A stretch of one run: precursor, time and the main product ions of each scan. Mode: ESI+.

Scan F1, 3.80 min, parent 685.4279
	mz 685.438 abund 100
	mz 685.336 abund 1
	mz 684.990 abund 1

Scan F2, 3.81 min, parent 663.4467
	mz 552.329 abund 11
	mz 551.323 abund 15
	mz 497.271 abund 5
	mz 496.267 abund 34
	mz 495.266 abund 100
	mz 441.205 abund 4
	mz 440.205 abund 17
	mz 439.201 abund 32
	mz 383.139 abund 12
	mz 57.070 abund 20

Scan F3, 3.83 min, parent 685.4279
	mz 685.437 abund 100
	mz 682.429 abund 1

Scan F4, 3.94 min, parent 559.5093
	mz 559.850 abund 1
	mz 559.627 abund 1
	mz 559.518 abund 100
	mz 559.383 abund 1

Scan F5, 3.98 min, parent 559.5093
	mz 559.518 abund 100

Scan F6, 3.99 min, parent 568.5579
	mz 568.560 abund 100
	mz 434.835 abund 42

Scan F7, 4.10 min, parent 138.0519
	mz 138.055 abund 35
	mz 109.944 abund 5
	mz 96.077 abund 7
	mz 94.065 abund 24
	mz 93.055 abund 4
	mz 92.050 abund 29
	mz 82.937 abund 8
	mz 81.938 abund 100
	mz 81.055 abund 3
	mz 79.039 abund 3
	mz 73.940 abund 3
	mz 72.937 abund 8
	mz 56.941 abund 5
	mz 55.934 abund 33
	mz 53.037 abund 7
	mz 52.999 abund 4

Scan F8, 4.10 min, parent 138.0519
	mz 92.048 abund 4
	mz 81.937 abund 32
	mz 78.031 abund 5
	mz 67.051 abund 4
	mz 66.936 abund 5
	mz 66.043 abund 5
	mz 65.040 abund 6
	mz 57.935 abund 4
	mz 56.941 abund 4
	mz 56.934 abund 6
	mz 55.934 abund 100
	mz 53.039 abund 12
	mz 52.016 abund 4
	mz 51.022 abund 6
	mz 50.012 abund 5

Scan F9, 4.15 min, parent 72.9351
	mz 72.937 abund 56
	mz 57.946 abund 18
	mz 56.943 abund 100

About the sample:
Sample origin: Antarctic bacteria
MS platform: Agilent QTOF
Preparation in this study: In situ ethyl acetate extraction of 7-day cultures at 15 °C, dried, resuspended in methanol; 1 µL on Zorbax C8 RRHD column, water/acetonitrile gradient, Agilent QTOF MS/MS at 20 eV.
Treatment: untreated control
Medium: GYA
Dataset: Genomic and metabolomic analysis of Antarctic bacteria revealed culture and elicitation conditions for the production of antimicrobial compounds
